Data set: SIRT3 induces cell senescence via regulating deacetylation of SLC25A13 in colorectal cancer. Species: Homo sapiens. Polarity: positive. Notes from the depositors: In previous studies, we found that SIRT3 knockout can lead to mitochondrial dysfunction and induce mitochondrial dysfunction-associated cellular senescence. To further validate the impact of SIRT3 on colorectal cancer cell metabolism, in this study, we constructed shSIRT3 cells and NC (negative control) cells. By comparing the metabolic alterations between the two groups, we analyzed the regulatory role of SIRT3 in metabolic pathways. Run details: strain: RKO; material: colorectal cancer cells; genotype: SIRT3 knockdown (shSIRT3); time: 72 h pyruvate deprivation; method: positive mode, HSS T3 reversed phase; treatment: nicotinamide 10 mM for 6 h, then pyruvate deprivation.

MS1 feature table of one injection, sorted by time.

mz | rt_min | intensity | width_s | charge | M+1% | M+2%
369.0048 | 1.44 | 2.6e6 | 3 | - | - | -
731.9892 | 1.44 | 2.5e6 | 3 | - | - | -
160.0337 | 1.44 | 2.2e6 | 3 | - | - | -
793.9885 | 1.44 | 1.9e6 | 3 | - | - | -
167.0919 | 1.44 | 1.8e6 | 3 | - | - | -
789.9470 | 1.44 | 1.5e6 | 3 | - | - | -
189.1224 | 1.44 | 1.4e6 | 3 | - | - | -
157.0464 | 1.44 | 9.3e5 | 5 | - | - | -
90.9768 | 1.44 | 9.3e5 | 9 | - | - | -
175.1433 | 1.44 | 7.9e5 | 3 | - | - | -
273.0469 | 1.44 | 7.7e5 | 3 | - | - | -
170.0415 | 1.46 | 5.0e6 | 5 | - | - | -
157.0100 | 1.46 | 2.9e6 | 5 | - | - | -
178.9918 | 1.46 | 2.4e6 | 4 | - | - | -
154.0967 | 1.46 | 1.6e6 | 4 | - | - | -
200.9737 | 1.46 | 1.5e6 | 4 | - | - | -
223.0331 | 1.47 | 4.2e6 | 4 | - | - | -
216.9217 | 1.47 | 2.5e6 | 7 | - | - | -
201.0513 | 1.47 | 1.2e6 | 4 | - | - | -
218.9186 | 1.47 | 8.5e5 | 9 | - | - | -
258.9320 | 1.47 | 7.5e5 | 5 | - | - | -
679.1013 | 1.48 | 5.7e6 | 4 | 1 | 25 | 11
308.0799 | 1.48 | 3.6e6 | 5 | 2 | 28 | -
701.0831 | 1.48 | 2.6e6 | 5 | 1 | 38 | -
146.1645 | 1.48 | 2.4e6 | 11 | - | - | -
723.0647 | 1.48 | 1.7e6 | 4 | - | - | -
245.0150 | 1.48 | 1.3e6 | 3 | - | - | -
322.8094 | 1.48 | 1.1e6 | 6 | - | - | -
433.0063 | 1.48 | 8.2e5 | 4 | - | - | -
356.7750 | 1.48 | 7.5e5 | 10 | - | - | -
506.6240 | 1.48 | 7.2e5 | 9 | - | - | -
799.0593 | 1.48 | 6.7e5 | 5 | - | - | -
224.8639 | 1.48 | 5.9e5 | 8 | - | - | -
326.8035 | 1.48 | 5.6e5 | 9 | - | - | -
838.9813 | 1.48 | 5.4e5 | 3 | - | - | -
150.9317 | 1.48 | 5.3e5 | 6 | - | - | -
380.7682 | 1.48 | 5.1e5 | 9 | - | - | -
436.6855 | 1.48 | 4.3e5 | 9 | - | - | -
284.8398 | 1.48 | 4.1e5 | 13 | - | - | -
210.8870 | 1.48 | 3.8e5 | 6 | - | - | -
